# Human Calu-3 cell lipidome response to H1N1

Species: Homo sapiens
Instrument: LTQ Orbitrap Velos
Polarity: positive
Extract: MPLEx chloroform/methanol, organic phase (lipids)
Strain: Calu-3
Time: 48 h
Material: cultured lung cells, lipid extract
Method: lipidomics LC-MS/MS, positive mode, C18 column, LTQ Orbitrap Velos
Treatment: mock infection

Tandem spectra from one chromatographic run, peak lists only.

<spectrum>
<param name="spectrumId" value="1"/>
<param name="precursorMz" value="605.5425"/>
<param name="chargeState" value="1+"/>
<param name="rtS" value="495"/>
<mz_values>93.0686 95.0844 97.1000 107.0841 109.0998 111.1154 121.0995 123.1152 125.1307 135.1148 137.1308 149.1303 151.1458 153.1253 163.1458 165.1617 179.1768 247.2387 249.2539 265.2488 267.2646 605.5417</mz_values>
<intensity_values>5 45 25 5 35 14 20 16 2 19 7 9 6 3 4 4 2 9 2 21 10 100</intensity_values>
</spectrum>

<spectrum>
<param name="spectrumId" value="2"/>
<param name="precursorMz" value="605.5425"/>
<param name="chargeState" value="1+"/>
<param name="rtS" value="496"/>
<mz_values>191.1207 247.2017 265.2425 267.2033 268.2045 309.2527 315.1423 321.3205 341.0074 355.2725 371.2995 418.3622 457.3118 471.4294 476.3425 485.3609 507.2410 517.3284 518.2602 521.1651 523.8489 531.4539 542.2839 545.1552 546.2701 547.6289 560.5484 561.6438 563.1060 569.3705 573.4501 587.3445 588.3093 589.1766 596.6977 597.3981</mz_values>
<intensity_values>14 38 100 63 17 14 17 27 11 9 16 14 9 9 22 19 9 10 15 23 15 13 24 37 42 16 40 47 18 17 11 98 82 33 26 11</intensity_values>
</spectrum>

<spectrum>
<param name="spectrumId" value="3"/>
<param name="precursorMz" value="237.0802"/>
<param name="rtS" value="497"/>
<mz_values>116.9666 134.9768 152.9871 191.0829 195.0334 227.9222</mz_values>
<intensity_values>100 12 3 4 96 4</intensity_values>
</spectrum>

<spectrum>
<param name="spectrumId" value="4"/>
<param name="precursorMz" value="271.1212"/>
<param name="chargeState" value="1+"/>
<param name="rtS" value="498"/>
<mz_values>105.0324 168.0043 181.0302 193.0181 211.1082 213.9077 229.9209 230.9246 231.9183 240.2289 240.9198 241.9137 253.1554 271.1211</mz_values>
<intensity_values>2 2 7 3 2 5 7 7 58 3 2 15 5 100</intensity_values>
</spectrum>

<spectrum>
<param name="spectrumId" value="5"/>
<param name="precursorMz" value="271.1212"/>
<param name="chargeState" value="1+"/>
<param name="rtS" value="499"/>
<mz_values>91.0883 137.0304 141.1240 147.1061 155.1734 173.1048 194.0370 201.2195 203.1866 205.1893 209.1629 211.1472 215.1353 224.9632 227.1160 229.1559 235.2148 240.1028 243.1308 251.2766 253.1901 254.1413</mz_values>
<intensity_values>4 4 4 5 7 6 3 3 6 9 6 20 7 14 10 4 5 6 7 6 100 37</intensity_values>
</spectrum>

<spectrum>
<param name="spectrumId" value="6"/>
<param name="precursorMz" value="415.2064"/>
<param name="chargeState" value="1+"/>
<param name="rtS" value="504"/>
<mz_values>119.0289 127.0909 133.0517 247.0724 277.1325 279.0914 295.0555 299.0947 341.1323 343.1760 397.2766</mz_values>
<intensity_values>100 6 5 4 9 4 30 6 4 3 18</intensity_values>
</spectrum>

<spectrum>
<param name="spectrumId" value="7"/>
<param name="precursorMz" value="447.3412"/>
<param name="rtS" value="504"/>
<mz_values>149.0209 179.0332 248.0807 310.0542 316.8552 318.0842 318.8526 356.8950 358.8929 393.4555 407.7833 417.7799 440.0766</mz_values>
<intensity_values>24 13 6 6 9 6 17 14 39 7 100 14 7</intensity_values>
</spectrum>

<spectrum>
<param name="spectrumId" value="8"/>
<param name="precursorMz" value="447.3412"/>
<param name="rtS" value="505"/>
<mz_values>122.1107 141.0375 201.0930 223.0163 227.1651 239.1807 244.0851 247.1497 257.2061 277.2449 289.1407 299.2568 307.2376 308.9061 311.3326 328.9150 344.4174 358.4112 362.1164 364.9586 369.2064 373.2095 387.1345 389.0775 391.1019 392.4420 397.2357 403.3095 412.3470 413.2659 415.1006 415.9382 429.1379 430.2406 431.2036 432.1565</mz_values>
<intensity_values>4 73 7 7 8 16 4 7 6 18 100 8 75 6 6 7 7 5 9 7 7 13 12 7 8 6 5 15 9 6 13 14 50 40 42 13</intensity_values>
</spectrum>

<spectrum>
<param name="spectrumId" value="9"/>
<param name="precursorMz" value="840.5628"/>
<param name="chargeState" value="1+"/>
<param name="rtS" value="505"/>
<mz_values>95.0840 115.0632 120.9646 161.8226 201.9029 206.8331 207.9951 372.3254 402.8214 427.4356 608.9039 633.5754 655.4874 708.5121 728.9340 799.9513</mz_values>
<intensity_values>5 3 30 3 3 4 100 3 3 4 4 10 6 4 4 4</intensity_values>
</spectrum>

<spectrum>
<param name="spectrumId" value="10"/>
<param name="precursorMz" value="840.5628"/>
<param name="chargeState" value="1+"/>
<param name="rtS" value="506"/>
<mz_values>207.9724 633.6505 655.6661 742.7147 752.9178 753.6500 754.7736 755.8926 822.5356 823.6367</mz_values>
<intensity_values>13 16 100 8 4 30 4 4 13 4</intensity_values>
</spectrum>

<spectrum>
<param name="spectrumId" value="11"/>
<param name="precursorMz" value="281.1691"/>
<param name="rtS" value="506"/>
<mz_values>95.0842 104.9909 105.0321 107.0846 109.0999 121.0992 123.0787 123.1149 133.0988 135.0786 135.1145 141.9409 147.0419 147.1152 149.1304 154.9150 169.0440 189.1254 193.0624 203.0694 217.0976 219.0771 235.1075 245.0926 246.8709 253.1172 263.1031 263.1494 263.1951 281.1683</mz_values>
<intensity_values>4 2 5 1 2 2 1 2 1 1 2 1 5 1 1 1 2 1 3 1 2 5 1 9 1 2 8 1 4 100</intensity_values>
</spectrum>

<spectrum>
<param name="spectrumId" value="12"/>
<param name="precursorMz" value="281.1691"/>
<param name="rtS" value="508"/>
<mz_values>135.1082 139.1652 147.0440 151.1755 155.1334 161.1004 163.0910 169.0638 179.1521 207.1195 217.1756 221.1923 223.0965 225.1108 235.1892 239.2108 245.1891 249.0118 253.0836 263.1365 264.1419</mz_values>
<intensity_values>6 3 4 5 6 6 5 4 3 10 4 3 7 4 3 8 18 5 6 100 4</intensity_values>
</spectrum>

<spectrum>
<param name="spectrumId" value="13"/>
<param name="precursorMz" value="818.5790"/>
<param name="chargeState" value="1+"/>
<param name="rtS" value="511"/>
<mz_values>633.6804 671.2563 729.2600 731.5746 733.5592 765.2566 783.3722 800.5914 812.1730</mz_values>
<intensity_values>100 3 7 13 4 3 43 8 4</intensity_values>
</spectrum>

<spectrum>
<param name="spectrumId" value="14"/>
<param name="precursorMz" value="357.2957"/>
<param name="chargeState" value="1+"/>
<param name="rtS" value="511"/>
<mz_values>105.0323 115.0374 185.0091 203.0195 227.9220 237.9172 267.9637 276.8116 287.0017 297.1334 298.8408 315.1438 316.8537 317.8575 326.8491</mz_values>
<intensity_values>7 41 4 3 23 6 28 3 4 3 4 3 100 4 24</intensity_values>
</spectrum>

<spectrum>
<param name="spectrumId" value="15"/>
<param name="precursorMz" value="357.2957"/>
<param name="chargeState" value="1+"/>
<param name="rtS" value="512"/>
<mz_values>113.1445 114.9678 133.0087 227.1214 245.1249 297.1885 314.0400 339.1487 340.1701 341.1059 348.7493</mz_values>
<intensity_values>12 33 16 13 100 9 3 24 7 7 3</intensity_values>
</spectrum>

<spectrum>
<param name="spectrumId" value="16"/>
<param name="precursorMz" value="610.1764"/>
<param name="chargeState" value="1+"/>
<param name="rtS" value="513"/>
<mz_values>147.1148 149.0428 163.0131 189.1613 221.0809 222.0819 239.0437 239.0913 260.9884 281.0473 285.0058 286.0073 295.1062 299.0576 300.0590 355.0651 356.0658 392.9846 401.9794 416.0338 422.9946 461.1408 499.0252 525.0772 555.0862 581.1365</mz_values>
<intensity_values>13 8 9 3 10 7 6 5 3 6 9 7 5 7 5 25 41 6 5 5 100 5 10 3 95 4</intensity_values>
</spectrum>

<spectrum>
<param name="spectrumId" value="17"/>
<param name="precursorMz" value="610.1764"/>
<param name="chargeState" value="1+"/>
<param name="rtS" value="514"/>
<mz_values>355.0631 356.0281 372.1183 499.0348 555.1013</mz_values>
<intensity_values>21 36 3 4 100</intensity_values>
</spectrum>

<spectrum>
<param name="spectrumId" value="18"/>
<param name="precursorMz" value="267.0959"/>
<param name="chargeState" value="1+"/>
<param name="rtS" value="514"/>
<mz_values>98.9832 138.9909 179.0327 209.9115 224.9756 227.9221 237.9175</mz_values>
<intensity_values>3 8 9 8 100 100 26</intensity_values>
</spectrum>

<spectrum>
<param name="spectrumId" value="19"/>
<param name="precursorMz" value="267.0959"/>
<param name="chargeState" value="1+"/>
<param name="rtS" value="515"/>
<mz_values>137.0144 157.0701 161.1350 169.2109 193.1383 197.1935 207.1837 209.1405 211.1098 213.2518 221.2559 225.1252 231.2421 239.1637 249.1352 250.1380</mz_values>
<intensity_values>4 3 3 7 5 3 4 5 14 3 7 9 13 5 100 5</intensity_values>
</spectrum>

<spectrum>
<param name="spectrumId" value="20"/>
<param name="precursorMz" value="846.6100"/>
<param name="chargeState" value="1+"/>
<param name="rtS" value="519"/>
<mz_values>562.3046 564.3142 605.6320 639.6943 660.5306 661.6262 748.5151 759.6237 828.4556</mz_values>
<intensity_values>4 13 5 4 7 100 5 12 7</intensity_values>
</spectrum>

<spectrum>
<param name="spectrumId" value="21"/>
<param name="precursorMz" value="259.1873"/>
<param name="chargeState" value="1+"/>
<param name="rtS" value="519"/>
<mz_values>93.0687 105.0328 109.0994 133.0985 135.0776 149.1310 156.0380 180.0912 184.1672 189.1266 195.1126 198.1810 198.9044 203.0583 203.7816 219.7436 239.2728 241.1167 241.1550 241.1897 243.1028 248.0199</mz_values>
<intensity_values>33 41 34 23 40 29 30 35 64 37 47 64 29 100 31 29 34 47 64 35 27 31</intensity_values>
</spectrum>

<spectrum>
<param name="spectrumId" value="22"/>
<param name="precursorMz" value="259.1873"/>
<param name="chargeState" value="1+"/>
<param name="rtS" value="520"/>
<mz_values>129.0296 135.0253 137.0969 139.9231 147.0726 173.1705 197.1516 199.0208 201.1198 203.2003 206.1884 231.1876 241.0652 242.1499 249.9679</mz_values>
<intensity_values>26 6 4 5 100 7 6 12 7 4 3 5 95 13 9</intensity_values>
</spectrum>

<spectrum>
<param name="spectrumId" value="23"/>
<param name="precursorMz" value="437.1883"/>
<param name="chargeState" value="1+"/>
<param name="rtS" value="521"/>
<mz_values>98.9830 100.9870 210.9469 212.9438 303.1186 303.1490 437.1872</mz_values>
<intensity_values>24 1 3 2 2 2 100</intensity_values>
</spectrum>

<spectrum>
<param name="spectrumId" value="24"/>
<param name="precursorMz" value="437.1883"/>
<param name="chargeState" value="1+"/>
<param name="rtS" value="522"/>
<mz_values>211.0177 212.9688 224.2793 289.0322 300.9859 303.3685 316.3557 323.0016 324.9600 325.7425 326.9681 337.0562 349.3593 352.0706 377.0127 379.2126 392.3860 393.1699 395.0612 401.2669 405.1533 409.0143 419.4077 420.3035</mz_values>
<intensity_values>10 8 3 3 3 4 6 85 100 4 9 6 5 4 8 9 19 5 5 10 6 4 22 10</intensity_values>
</spectrum>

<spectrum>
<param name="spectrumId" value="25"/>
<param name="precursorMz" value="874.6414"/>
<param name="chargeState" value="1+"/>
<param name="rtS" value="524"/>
<mz_values>590.1616 688.5693 689.7635 733.6818 787.4688 788.2863 843.4294 856.3160 857.5769</mz_values>
<intensity_values>11 13 100 4 44 6 4 8 7</intensity_values>
</spectrum>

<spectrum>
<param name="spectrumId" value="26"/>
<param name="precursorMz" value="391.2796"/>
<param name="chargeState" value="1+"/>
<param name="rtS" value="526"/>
<mz_values>149.0213 167.0316 335.0396</mz_values>
<intensity_values>100 9 20</intensity_values>
</spectrum>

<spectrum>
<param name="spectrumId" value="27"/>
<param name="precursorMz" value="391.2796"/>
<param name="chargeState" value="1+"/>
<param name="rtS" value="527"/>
<mz_values>71.0894 113.0733 149.0025 166.9818 261.0210 279.1306 373.2179</mz_values>
<intensity_values>7 29 80 19 24 100 5</intensity_values>
</spectrum>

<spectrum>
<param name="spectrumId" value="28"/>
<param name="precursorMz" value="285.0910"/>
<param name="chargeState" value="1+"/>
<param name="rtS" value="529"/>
<mz_values>123.1490 134.0664 137.9978 147.1070 155.1175 157.0997 161.0425 172.9335 177.1096 178.1887 183.8831 187.1826 193.1852 209.0135 219.1730 222.9363 225.0949 226.1297 227.1146 229.0396 239.2120 241.1680 243.0233 243.9316 249.1882 253.1753 257.1259 267.2484 268.0786 269.0965</mz_values>
<intensity_values>4 5 9 5 5 4 4 5 5 4 4 4 8 3 5 24 16 5 8 15 77 16 17 13 12 23 5 100 37 23</intensity_values>
</spectrum>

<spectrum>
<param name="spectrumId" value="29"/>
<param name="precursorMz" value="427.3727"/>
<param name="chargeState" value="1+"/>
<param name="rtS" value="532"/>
<mz_values>101.0584 111.0426 129.0529 147.0628 409.2217</mz_values>
<intensity_values>54 100 62 7 13</intensity_values>
</spectrum>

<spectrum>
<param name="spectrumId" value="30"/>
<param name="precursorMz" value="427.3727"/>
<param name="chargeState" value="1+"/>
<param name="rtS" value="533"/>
<mz_values>128.9849 269.1379 287.2282 409.0869 410.2605</mz_values>
<intensity_values>11 100 31 9 6</intensity_values>
</spectrum>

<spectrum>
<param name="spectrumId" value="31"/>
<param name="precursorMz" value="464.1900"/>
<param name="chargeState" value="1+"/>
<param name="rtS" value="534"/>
<mz_values>93.1102 127.8801 161.9696 171.1357 234.2257 252.1100 333.9073 391.0663 397.7536 408.0994 447.1638</mz_values>
<intensity_values>14 16 15 100 13 18 17 92 22 35 28</intensity_values>
</spectrum>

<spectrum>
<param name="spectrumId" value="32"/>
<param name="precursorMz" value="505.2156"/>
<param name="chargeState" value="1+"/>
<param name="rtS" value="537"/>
<mz_values>124.0886 172.0592 195.0086 220.2431 231.2382 236.2148 250.2980 278.2640 278.9612 283.0320 330.3469 333.1916 342.3691 369.0822 391.1767 418.8990 420.0408 420.9749 427.4415 431.2135 442.1364 444.1286 445.1719 447.1650 449.1703 460.8379 477.9830 480.0728 483.3111 486.6680 487.4782 488.3767 489.0972 496.7288 497.5316 502.2785</mz_values>
<intensity_values>6 5 7 6 6 16 7 11 8 14 6 6 9 8 5 8 13 23 5 6 15 14 32 13 37 31 19 8 5 17 69 100 13 56 7 7</intensity_values>
</spectrum>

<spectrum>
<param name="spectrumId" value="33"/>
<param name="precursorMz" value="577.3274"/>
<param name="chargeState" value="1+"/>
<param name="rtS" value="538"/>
<mz_values>184.9941 265.3110 415.2675 416.3026 517.0591 519.2437 559.1908 560.2759 568.6481 569.3439</mz_values>
<intensity_values>4 3 100 25 5 9 11 10 8 4</intensity_values>
</spectrum>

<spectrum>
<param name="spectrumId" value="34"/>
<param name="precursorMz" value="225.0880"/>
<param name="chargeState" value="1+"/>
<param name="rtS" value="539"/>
<mz_values>95.1248 105.0591 165.1098 165.9950 179.1481 183.9727 189.1697 197.0471 207.0886 208.1091 208.9576</mz_values>
<intensity_values>3 26 17 6 10 5 11 47 100 9 6</intensity_values>
</spectrum>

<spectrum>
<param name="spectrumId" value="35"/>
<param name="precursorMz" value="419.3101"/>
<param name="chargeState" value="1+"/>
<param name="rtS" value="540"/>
<mz_values>127.1275 149.0054 265.2343 274.2448 275.0894 293.1440 297.0949 356.7107 359.0845 361.2676 375.7021 387.2867 401.1392 402.1249 402.8247 410.4184</mz_values>
<intensity_values>65 16 12 14 100 34 4 5 12 6 6 6 34 9 4 10</intensity_values>
</spectrum>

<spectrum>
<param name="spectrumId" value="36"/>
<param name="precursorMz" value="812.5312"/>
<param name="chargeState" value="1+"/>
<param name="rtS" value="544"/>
<mz_values>207.9100 454.2980 528.4181 605.6084 627.5796 645.6127 714.5862 725.5481 777.5272 794.4700</mz_values>
<intensity_values>94 8 4 88 69 5 73 100 4 4</intensity_values>
</spectrum>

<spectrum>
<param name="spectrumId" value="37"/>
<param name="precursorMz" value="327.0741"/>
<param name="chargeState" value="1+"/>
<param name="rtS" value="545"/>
<mz_values>105.0932 133.0601 155.0784 174.9341 179.0698 192.9326 197.0865 204.9737 206.0911 219.1230 223.1403 249.0070 250.9683 253.2479 267.1124 286.1397 291.2225 299.3222 308.2105 309.2101 310.1367</mz_values>
<intensity_values>40 6 3 10 4 4 4 20 5 3 22 3 100 4 13 5 4 7 5 31 4</intensity_values>
</spectrum>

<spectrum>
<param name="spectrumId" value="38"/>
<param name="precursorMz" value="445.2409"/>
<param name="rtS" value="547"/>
<mz_values>143.0914 195.0989 206.1335 213.2733 219.0701 247.1708 261.0370 277.1515 299.2395 301.0856 307.3732 311.2835 317.2607 343.1472 345.9611 354.1310 365.9246 382.0164 382.9349 384.0766 385.2411 387.2595 388.0108 389.1733 401.0621 401.6861 403.1979 409.2309 417.3027 427.1759 428.3328 429.1130 436.8008</mz_values>
<intensity_values>4 5 4 4 4 6 5 3 6 4 4 3 5 7 3 6 4 5 5 5 7 8 7 3 17 6 5 19 7 64 23 100 11</intensity_values>
</spectrum>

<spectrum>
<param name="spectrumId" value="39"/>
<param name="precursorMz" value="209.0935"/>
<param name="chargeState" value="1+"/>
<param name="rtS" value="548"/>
<mz_values>85.0939 111.0948 120.9283 123.0261 131.0945 137.0221 149.0016 149.9219 151.0626 152.9924 163.0558 167.1602 191.0772 193.0368</mz_values>
<intensity_values>3 6 4 4 18 4 8 3 9 13 26 5 100 3</intensity_values>
</spectrum>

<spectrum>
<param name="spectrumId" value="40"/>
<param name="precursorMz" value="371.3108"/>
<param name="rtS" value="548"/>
<mz_values>101.0584 105.0323 111.0426 116.9664 129.0528 138.9906 147.0631 195.0331 268.2597 268.9460 310.9930 361.9578</mz_values>
<intensity_values>15 5 30 27 28 5 4 100 22 8 5 3</intensity_values>
</spectrum>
